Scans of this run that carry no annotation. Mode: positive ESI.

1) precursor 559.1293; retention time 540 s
161.0309:48 219.1039:40 225.1264:41 232.8353:42 233.0932:40 249.1663:41 293.1179:38 301.0597:47 307.2650:43 309.1670:46 420.2718:44 499.2242:39 557.3927:52 559.1277:100

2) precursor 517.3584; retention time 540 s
127.0262:18 191.1145:20 203.2285:19 213.0904:17 275.1664:29 303.1697:27 321.1774:18 335.2662:18 397.1626:16 405.2509:25 456.3115:18 515.3441:30 515.3908:91 517.3649:100

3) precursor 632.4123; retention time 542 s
244.1412:6 269.1067:10 308.1441:7 348.1436:6 460.2641:18 463.2275:8 506.3473:14 520.2901:16 521.2853:10 572.3873:39 573.3928:8 629.4159:13 630.4058:12 632.4125:100

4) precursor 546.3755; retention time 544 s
109.0404:7 225.0778:14 276.1602:7 322.1277:10 377.1962:10 378.2294:9 416.2448:9 434.2520:58 435.2602:9 437.2116:13 489.3157:13 543.3781:10 544.3586:9 546.3759:100

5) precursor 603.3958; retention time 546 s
308.2101:10 325.2155:13 333.1404:12 334.1331:12 361.2079:17 390.1951:14 409.2625:19 410.2648:10 431.2492:11 442.3814:10 491.2734:36 522.3964:10 543.3795:33 603.3937:100

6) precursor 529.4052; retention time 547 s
106.9706:12 135.0872:12 169.0563:13 179.9733:11 187.1064:11 198.9750:10 211.0757:10 224.0748:12 240.1286:10 255.1954:12 309.2194:12 504.3762:11 512.4377:10 529.4055:100

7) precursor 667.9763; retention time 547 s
95.0984:58 175.1351:65 186.1256:100 258.2497:56 265.1309:49 273.1811:86 361.2173:60 367.2831:72 447.2904:87 505.3259:70 603.4102:51 607.4152:51 608.4305:51 666.4370:58

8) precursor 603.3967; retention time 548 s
223.1465:11 274.1502:10 279.2062:9 325.2152:9 361.2082:10 381.2689:8 389.2050:7 409.2682:30 491.2746:14 492.2756:8 521.3976:7 543.3744:31 544.3637:9 603.3969:100

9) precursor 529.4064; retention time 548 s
123.0456:13 133.0688:23 139.0853:17 164.9719:15 179.0730:15 202.0684:13 208.0772:16 226.0758:13 267.0862:13 293.1349:14 412.3103:13 438.1146:13 526.3774:18 529.4057:100

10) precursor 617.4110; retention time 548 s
137.9974:16 277.0663:17 279.1534:18 334.1242:21 380.4504:18 417.2762:18 430.2037:16 437.2621:17 446.2639:20 447.2518:22 481.7867:16 505.2901:35 557.3857:28 617.4110:100

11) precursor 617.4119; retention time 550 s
175.0948:15 194.1478:14 211.1016:16 238.1550:15 269.1483:25 311.1588:17 357.0429:18 417.2819:15 505.2335:20 505.2869:39 557.3866:29 557.4910:14 558.3931:18 617.4119:100

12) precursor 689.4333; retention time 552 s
99.0528:19 245.1289:21 267.1248:26 300.1670:23 329.8795:19 338.2099:19 435.2728:27 608.4283:27 629.4096:62 630.4139:22 686.4249:25 687.4497:22 687.5698:19 689.4316:100

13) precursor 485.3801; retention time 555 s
121.1087:5 131.0724:6 160.1242:7 171.0132:6 183.7987:7 319.2085:6 329.1940:7 343.1889:6 371.2443:6 425.2336:6 463.7771:6 483.3533:6 483.3798:6 485.3795:100

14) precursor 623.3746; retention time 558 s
205.1198:17 214.1417:13 237.0754:21 239.0918:60 267.1799:14 278.1571:14 279.1433:25 320.1556:13 322.2122:15 340.3695:14 511.2665:14 563.3551:17 621.3573:27 623.3773:100

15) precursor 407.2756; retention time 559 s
112.9516:15 125.0643:19 135.0845:19 136.0612:16 138.0975:17 143.0914:15 171.0543:20 183.0282:46 185.0398:16 211.1011:15 264.2764:17 295.1508:61 361.3405:25 407.2771:100

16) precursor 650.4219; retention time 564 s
124.0861:13 284.1487:19 304.1553:23 306.1436:15 326.1545:26 327.1652:15 396.2818:25 438.2805:20 456.2968:29 478.2863:19 568.4196:35 590.3983:58 591.4039:35 650.4266:100

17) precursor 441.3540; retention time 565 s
125.0269:8 162.9154:8 175.1237:10 181.0841:8 246.1911:8 256.2600:8 266.9203:8 276.0612:8 286.8421:9 304.1681:8 362.1125:8 398.3159:8 402.3648:9 441.3546:100

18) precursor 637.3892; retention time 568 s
165.0994:16 205.0919:14 209.0848:23 211.0987:100 251.0901:26 269.0971:14 271.1165:23 295.1179:17 353.1225:16 465.2484:16 576.3879:13 577.3521:21 635.3706:54 637.3892:66

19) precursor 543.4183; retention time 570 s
135.0847:11 137.1090:14 156.0703:17 172.0933:9 185.0824:20 201.0943:11 227.0987:10 258.1381:12 343.1255:10 370.2655:19 433.3048:10 483.3643:11 487.3342:10 543.4224:100

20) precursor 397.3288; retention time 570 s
93.0828:13 95.0926:13 101.0281:14 141.0944:15 170.0864:16 193.0006:14 235.1096:14 297.2913:29 311.2921:14 335.1788:14 343.1556:14 349.1728:13 395.3047:14 397.3293:100

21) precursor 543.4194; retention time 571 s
165.0587:11 181.0949:9 184.0682:9 184.8943:8 185.0898:9 193.0972:9 240.1262:8 246.0042:10 249.0721:10 370.2626:24 482.3780:20 483.3761:8 540.4360:9 543.4220:100

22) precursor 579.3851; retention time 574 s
87.0521:16 157.1273:16 263.1694:13 299.1996:15 302.1604:15 305.2365:13 341.1622:15 344.3012:17 390.3382:13 467.2614:14 520.6746:15 576.4333:24 577.3724:54 579.3824:100

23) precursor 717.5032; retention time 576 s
117.0984:31 118.0980:35 157.1098:54 186.1289:100 233.1235:27 244.1676:42 292.2189:27 342.1620:25 389.3339:31 447.2941:31 482.3133:32 505.3229:29 656.4167:26 714.4675:47

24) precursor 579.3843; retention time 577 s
198.0505:11 206.1175:11 233.1931:10 244.1089:10 355.1408:12 465.2467:30 466.2539:12 467.2727:18 478.3541:11 486.9879:10 533.3516:11 559.3694:12 577.3654:49 579.3879:100

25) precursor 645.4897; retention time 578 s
161.0660:7 203.0470:7 208.1114:7 239.1712:8 241.1149:10 267.0881:15 292.1535:9 349.2393:7 367.2140:9 590.3917:7 642.4172:13 642.9411:10 643.4228:10 645.4885:100

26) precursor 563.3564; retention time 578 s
151.0791:13 152.0782:13 179.0767:21 197.0820:33 279.0774:12 310.3161:17 365.8288:14 391.2036:27 503.3333:55 504.3469:21 560.3880:15 561.3236:25 561.3883:15 563.3511:100

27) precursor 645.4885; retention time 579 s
149.0661:13 214.1594:13 221.0925:22 234.1463:18 241.1082:21 261.1613:12 267.0891:12 292.1602:15 315.1794:12 337.2453:12 427.1907:12 479.3505:14 589.3708:12 645.4916:100

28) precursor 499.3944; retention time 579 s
109.1108:12 140.0504:13 149.1001:14 161.0636:13 179.1022:12 209.1307:16 295.2247:14 307.1115:11 311.1376:13 337.0737:12 363.7068:13 396.2358:14 457.2713:12 499.3958:100

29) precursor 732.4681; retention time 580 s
184.0750:64 217.1116:11 306.1736:38 307.1750:18 314.2802:11 437.1870:13 500.3048:16 612.3884:13 671.4550:13 672.4421:35 676.4299:17 728.9975:15 729.4951:23 732.4636:100

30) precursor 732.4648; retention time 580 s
184.0770:32 189.0829:4 260.1664:8 288.1593:4 306.1718:18 324.1778:4 563.3642:4 672.4534:10 673.4513:10 674.4540:4 728.4855:4 729.0037:6 730.4503:9 732.4638:100

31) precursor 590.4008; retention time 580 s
115.0849:8 177.0977:9 183.1256:9 193.1277:7 201.1427:8 245.1539:8 310.3056:7 362.3096:8 478.2767:13 479.2755:11 529.4000:8 588.4501:9 588.5577:10 590.4014:100

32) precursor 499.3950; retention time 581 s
85.1105:6 111.0881:7 119.0092:5 133.1055:5 221.1299:7 227.1531:8 312.3066:5 377.2508:6 399.3405:5 417.3957:6 423.1497:6 446.3623:5 497.3695:5 499.3952:100

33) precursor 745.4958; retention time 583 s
93.0396:13 175.1382:15 184.0770:17 227.1348:16 233.1789:14 273.9449:12 491.3372:12 663.4948:27 664.4987:14 665.4952:15 685.4708:45 686.4874:20 741.5233:14 745.4980:100

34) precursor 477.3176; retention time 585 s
132.1051:7 153.0595:15 153.0828:8 153.1342:7 189.1948:7 213.1802:7 253.0698:7 277.1323:7 291.1200:11 311.2963:16 366.1964:14 421.2445:7 475.3675:10 477.3218:100

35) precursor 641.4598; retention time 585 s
223.0990:33 234.1514:32 262.1456:41 278.1427:52 279.1406:45 280.1560:100 281.1632:27 315.1703:30 320.1546:30 472.2652:27 477.3185:83 478.3232:83 532.2825:25 639.4274:73

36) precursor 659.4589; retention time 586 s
87.0578:27 157.1292:16 313.1864:17 465.3275:38 466.3647:19 488.3148:21 577.4503:26 578.4599:26 599.4374:100 600.4358:27 656.3706:38 657.3755:41 657.4421:18 659.4603:89

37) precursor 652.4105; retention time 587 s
223.0996:100 224.1053:21 237.1316:12 284.1476:21 396.2807:24 478.2771:17 568.4202:25 590.4009:66 591.4028:24 592.4067:17 649.3311:12 649.3936:34 650.4182:69 652.4095:21

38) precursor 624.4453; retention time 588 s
105.0775:25 201.0761:20 234.1494:45 235.1374:45 244.1367:36 262.1473:39 280.1544:100 281.1477:23 284.1519:24 298.1653:55 299.1696:22 335.2008:44 410.3216:26 465.3270:21

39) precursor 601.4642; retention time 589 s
45.0475:7 101.0821:7 152.9376:7 190.1641:7 236.1409:6 243.1443:8 254.1771:6 269.1758:8 275.0352:6 357.1557:7 380.1636:10 454.2163:8 599.1355:7 601.4657:100

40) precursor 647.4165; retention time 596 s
217.1233:20 244.1371:19 244.1713:22 281.1385:25 282.1940:23 308.1611:18 334.2006:22 389.1931:28 413.2699:20 426.2134:20 535.2838:23 644.4297:34 645.4420:100 647.4160:36

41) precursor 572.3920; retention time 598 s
124.1150:15 211.0581:19 220.1405:21 248.1295:38 266.1422:43 283.1273:15 349.1465:17 400.2441:21 401.2530:21 460.2675:15 512.3713:15 513.3789:16 570.4400:20 572.3904:100

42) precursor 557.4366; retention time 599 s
199.1147:6 226.1500:6 236.1251:6 317.1868:9 319.2325:7 340.2007:6 361.3256:6 374.2290:7 375.1717:7 386.2357:9 413.2719:6 443.2886:11 555.4105:6 557.4360:100

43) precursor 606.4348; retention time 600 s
190.1283:45 217.1240:34 235.1321:61 258.1518:94 276.1610:100 277.1627:47 294.1700:29 322.1641:57 336.1786:73 382.1867:36 434.2894:29 494.3053:30 604.4142:28 606.4317:94

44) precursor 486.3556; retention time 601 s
124.0971:12 144.9881:14 217.1951:12 251.1969:12 262.1069:14 267.2059:15 311.2390:15 314.0930:14 359.1639:11 374.2303:37 375.2380:25 482.4886:12 484.2673:14 486.3553:100

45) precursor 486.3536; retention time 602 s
164.0819:15 185.8928:15 195.0742:16 209.0932:14 228.2340:15 261.1130:15 262.1064:22 272.9816:15 321.1274:15 361.1257:15 374.2282:71 375.2325:31 395.2114:16 486.3549:100

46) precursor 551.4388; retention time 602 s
95.0983:24 197.1304:49 225.1240:100 243.1390:21 277.1057:24 309.2599:37 337.2460:25 353.2702:17 355.2558:72 356.2585:31 439.3106:26 467.3861:25 468.3816:20 511.2933:18

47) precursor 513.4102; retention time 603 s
139.1624:27 189.0142:37 195.0658:27 203.0468:25 205.1625:26 244.0777:29 244.8609:27 385.2727:25 397.0034:29 413.1940:32 471.3841:26 475.0640:25 511.3725:33 513.4105:100

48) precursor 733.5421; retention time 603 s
159.0842:17 166.1302:19 184.0750:34 184.1380:14 228.1543:14 305.1357:15 329.0706:15 336.9930:18 342.7697:16 617.3908:15 666.4819:14 693.8898:14 731.4903:24 733.5411:100

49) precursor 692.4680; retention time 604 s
200.1241:14 228.0883:21 241.0994:13 284.1468:22 307.9338:15 321.2032:20 498.3289:15 632.4500:67 633.4634:29 638.5508:13 689.4357:17 689.5155:67 690.5159:61 692.4708:100

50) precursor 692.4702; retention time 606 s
211.0633:9 229.0923:9 340.2041:12 414.2796:10 498.3388:12 580.3419:14 610.4650:12 632.4482:50 633.4466:17 634.4507:10 689.4476:14 689.5158:45 690.5236:36 692.4702:100

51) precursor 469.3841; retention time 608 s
121.0757:7 149.1340:7 175.1262:7 184.8941:9 217.0868:8 263.0953:7 300.1046:8 357.2340:8 403.7412:7 413.2265:6 431.3128:8 467.3017:7 467.3334:10 469.3811:100

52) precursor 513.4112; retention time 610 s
101.0659:4 107.9749:4 185.8900:3 205.0458:4 206.1060:3 217.1161:4 233.1687:3 284.3191:4 308.8240:4 343.2214:4 415.2615:3 451.2506:4 511.3862:3 513.4109:100

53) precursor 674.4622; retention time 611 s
109.1128:26 115.1060:23 171.1117:24 228.1394:21 235.0940:30 237.0752:30 238.1026:21 239.0888:62 341.2100:22 342.7649:23 617.2576:30 672.4434:64 672.4955:23 674.4597:100

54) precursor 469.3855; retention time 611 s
86.1053:2 121.1370:2 163.1134:2 176.1827:2 237.2478:2 247.0839:2 300.2976:2 301.1663:2 337.7893:2 337.8588:2 360.8615:2 414.0232:2 443.6822:2 469.3851:100

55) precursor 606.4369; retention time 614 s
217.1244:5 235.1396:5 276.1610:38 277.1630:8 304.1552:29 322.1659:100 323.1691:21 388.2883:7 416.2787:5 434.2911:27 435.2923:11 546.4142:9 547.4183:4 606.4345:17

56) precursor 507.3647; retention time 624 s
220.1820:9 240.1563:8 282.2820:8 283.1141:8 285.1481:9 325.7837:8 393.2226:12 395.2410:24 395.2950:8 396.2354:9 396.2653:11 449.2646:8 505.3498:21 507.3610:100

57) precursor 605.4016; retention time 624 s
207.0653:19 208.0743:21 225.0778:42 299.2757:16 322.1686:20 371.1613:15 433.2499:20 490.3084:16 493.2792:43 494.2843:31 545.3779:20 602.4376:26 603.4125:44 605.3994:100

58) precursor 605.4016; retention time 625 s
137.0998:15 190.9047:10 207.0679:11 225.0782:38 265.0724:11 282.3286:10 490.3125:44 491.3103:12 495.3011:17 545.3802:26 546.3860:15 602.4384:84 603.4357:72 605.3989:100

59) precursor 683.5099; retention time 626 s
175.1342:19 244.1365:21 288.1274:18 306.1347:25 308.1499:100 309.1504:33 364.2098:17 519.3668:36 520.3630:22 626.4442:22 628.4531:29 664.4777:18 681.5486:17 683.5018:30

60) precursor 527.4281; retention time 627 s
80.9544:7 115.0273:8 158.9692:7 162.9156:8 190.9736:7 219.2157:7 249.1413:7 256.2571:7 283.9778:7 312.7775:7 322.9626:7 359.2663:8 482.4065:7 527.4269:100

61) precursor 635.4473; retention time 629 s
95.0984:10 211.0698:14 223.1562:10 284.8091:11 325.1919:10 372.1676:10 409.1819:13 502.4136:12 521.3056:23 523.3243:57 632.3932:11 632.5732:14 633.4323:79 635.4487:100

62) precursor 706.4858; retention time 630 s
114.1507:15 169.0536:17 205.0603:14 244.1300:16 246.1507:20 311.1483:13 345.1912:21 423.2026:13 449.2940:13 598.8823:14 703.4305:16 703.5109:16 704.4526:14 706.4863:100

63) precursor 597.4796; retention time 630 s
163.1105:20 190.1261:19 192.1417:20 218.1182:14 262.1089:22 264.1230:100 265.1295:28 282.1331:14 328.3443:14 338.1940:18 369.3850:15 488.2985:51 490.3121:24 555.1374:16

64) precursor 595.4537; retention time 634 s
234.1171:9 253.8793:9 262.1070:9 282.1318:9 309.3216:10 312.3206:9 313.1965:10 328.3325:17 356.1797:9 428.1736:16 431.1196:9 480.2827:9 593.4168:24 595.4544:100

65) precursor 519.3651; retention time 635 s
121.9611:11 140.0788:13 181.0897:11 208.9068:12 239.1195:11 284.9503:11 288.8930:12 407.2409:19 516.3666:12 517.2206:16 517.3607:25 517.4188:15 517.4585:14 519.3667:100

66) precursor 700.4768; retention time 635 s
258.9659:14 266.1029:18 296.1890:15 308.1893:16 320.1575:21 533.3251:14 575.9989:16 584.3972:14 640.4536:16 643.4594:15 697.5026:20 698.4586:15 698.9451:32 700.4807:100

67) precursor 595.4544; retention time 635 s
131.0360:14 187.1310:12 192.1512:14 223.0674:13 310.3098:22 311.3197:17 327.3425:16 370.2416:13 427.3228:15 457.3102:12 479.2989:12 589.2993:12 593.3771:12 595.4521:100

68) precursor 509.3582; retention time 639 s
89.0665:13 97.1150:11 123.0499:13 164.0845:13 170.1719:13 177.1152:12 286.8320:15 301.0008:11 343.2340:11 372.1636:12 384.3294:12 399.2365:13 507.3965:13 509.3578:100

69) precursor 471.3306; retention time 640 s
129.0006:13 134.0219:12 158.0981:15 184.0896:11 184.9807:12 185.0915:12 208.9295:12 230.0862:15 271.2275:12 332.2222:17 342.2060:12 360.2129:34 469.3837:25 471.3265:100

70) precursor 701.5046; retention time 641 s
157.1291:12 190.0270:12 241.1029:11 250.1808:12 269.8709:11 301.7843:11 376.1974:13 387.0116:13 507.3806:13 589.3741:21 698.4665:13 698.9478:16 699.4562:11 701.5037:100

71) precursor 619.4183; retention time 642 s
82.9804:16 117.1086:18 210.0486:13 219.1418:14 271.1816:16 284.8128:21 286.1052:15 422.8875:14 507.2930:17 574.3674:23 615.5735:19 617.4683:15 617.5820:20 619.4172:100

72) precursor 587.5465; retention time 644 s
111.1193:18 124.0883:13 162.9077:10 167.1104:11 187.9009:11 249.1459:10 289.0715:11 354.9759:11 427.1697:12 446.2859:12 447.2354:11 585.4674:100 585.5691:10 587.5424:87

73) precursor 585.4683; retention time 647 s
90.9863:6 95.0945:11 101.1060:6 167.0130:6 196.8776:5 244.1557:5 271.0575:5 273.1626:6 279.1547:6 281.3043:5 285.2890:5 525.4898:6 581.2964:6 585.4681:100

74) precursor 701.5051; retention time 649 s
80.9597:10 99.0897:9 216.0573:9 216.1772:9 226.9558:11 321.7668:10 337.1723:9 429.2863:9 590.8003:11 640.4016:10 666.7959:10 698.4544:10 698.9741:10 701.5052:100

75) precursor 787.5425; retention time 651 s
153.0385:18 184.0776:14 188.0458:16 397.2065:17 594.4547:14 618.9543:20 653.5177:14 705.9505:14 727.5098:23 728.5314:23 784.1733:16 785.5151:35 786.0092:23 787.5438:100

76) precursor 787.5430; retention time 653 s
140.0765:11 184.8892:11 203.1296:13 262.1747:12 351.2639:15 359.1688:12 373.1967:11 429.1288:13 495.9657:13 727.5236:40 728.5297:45 785.5171:16 786.0027:18 787.5488:100

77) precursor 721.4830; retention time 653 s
133.0025:14 157.1128:17 200.1209:14 267.0864:26 379.2809:19 419.2175:16 439.3643:14 463.1656:17 607.3481:17 609.3779:15 621.3703:15 719.4742:56 719.6835:15 721.4845:100

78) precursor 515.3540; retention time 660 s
95.0925:11 122.0684:11 133.0915:10 162.0515:11 209.0902:10 256.2693:11 264.1571:10 304.2995:11 357.1513:10 397.0114:11 469.3135:15 506.6860:10 513.4092:11 515.3549:100

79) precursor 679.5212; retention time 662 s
80.0057:16 87.0540:16 132.9883:16 335.1989:35 342.2020:16 391.2580:20 409.2191:21 465.3350:19 468.4153:18 595.4534:27 636.9896:17 677.4078:100 677.4894:22 679.5206:18

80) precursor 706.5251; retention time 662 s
197.1008:10 215.1468:11 275.1473:12 312.9744:11 443.3812:11 451.2303:11 472.3479:14 482.2710:16 594.4037:21 636.4641:12 638.4637:11 703.5262:12 704.4613:12 706.5209:100

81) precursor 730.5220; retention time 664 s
135.0041:15 140.0740:15 176.1089:15 219.0626:16 237.0765:20 281.1033:15 297.0960:21 459.0288:16 535.0245:15 590.3948:15 686.4506:21 727.9729:28 728.4976:23 730.5190:100

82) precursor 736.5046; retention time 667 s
211.0614:14 237.0737:16 239.0934:28 262.0780:15 365.2177:17 406.2905:15 462.2546:16 675.4733:22 676.5093:24 732.5183:18 733.4871:60 733.9956:36 734.5115:100 736.5099:70

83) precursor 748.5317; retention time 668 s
340.2094:10 341.2074:8 442.2768:9 536.4196:8 554.4136:22 576.3893:15 666.5331:11 667.5206:10 670.0145:9 688.5109:25 689.5103:8 745.4890:11 745.5828:10 748.5322:100

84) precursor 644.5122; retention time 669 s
80.9563:43 194.1154:47 250.1624:41 250.9553:39 286.1471:95 300.9981:36 304.1572:42 360.2233:45 378.2507:49 385.1805:36 535.3336:68 640.9026:51 641.0017:43 644.5193:100

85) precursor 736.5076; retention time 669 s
117.0998:17 171.1019:15 202.0885:19 216.9364:16 239.0954:43 280.1093:17 425.6935:15 522.3561:15 675.4675:16 676.4811:22 733.4808:33 734.0021:31 734.5146:61 736.5078:100

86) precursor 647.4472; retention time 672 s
147.0493:19 165.0571:22 193.0508:19 211.0649:31 229.0732:24 286.1465:27 287.1508:23 304.1548:20 322.1713:34 475.3041:14 535.3220:33 587.4261:18 644.5081:21 647.4479:100

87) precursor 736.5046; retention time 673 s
105.0022:25 175.1318:24 239.0901:45 255.0860:27 267.0571:23 297.0963:23 622.3942:23 622.4904:24 642.8646:23 676.4812:25 733.4781:29 733.9860:41 734.5118:90 736.5067:100

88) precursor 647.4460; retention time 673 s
190.1298:12 193.0489:20 211.0632:27 226.1271:11 229.0727:41 286.1441:35 350.1582:17 423.1971:10 475.3351:11 535.3180:31 587.4224:22 588.4276:16 644.5261:11 647.4479:100

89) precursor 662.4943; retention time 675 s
133.0939:6 158.9665:7 184.8915:6 242.2771:6 336.1902:7 337.1541:8 407.2040:6 420.2349:12 420.3058:9 438.2392:8 438.2725:6 496.2305:6 550.3682:13 662.4969:100

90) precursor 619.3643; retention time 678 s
163.0066:14 185.1617:16 197.0865:17 254.2939:17 259.1252:17 271.0178:15 282.0712:15 282.3083:17 338.0375:14 357.2340:19 384.3135:19 445.1443:16 616.5861:21 619.3631:100

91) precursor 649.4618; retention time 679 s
123.0867:3 153.0601:4 213.0785:11 229.0687:3 349.1386:3 365.1892:4 388.2396:3 535.3223:8 537.3380:17 537.3994:3 538.3373:6 589.4320:5 647.4446:37 649.4620:100

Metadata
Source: Mus musculus
MS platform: maXis
Method: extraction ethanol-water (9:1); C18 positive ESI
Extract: ethanol-water (9:1)
Sex: female
Health: healthy
Genotype: specific pathogen free
Title: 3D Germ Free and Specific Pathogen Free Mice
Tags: mouse
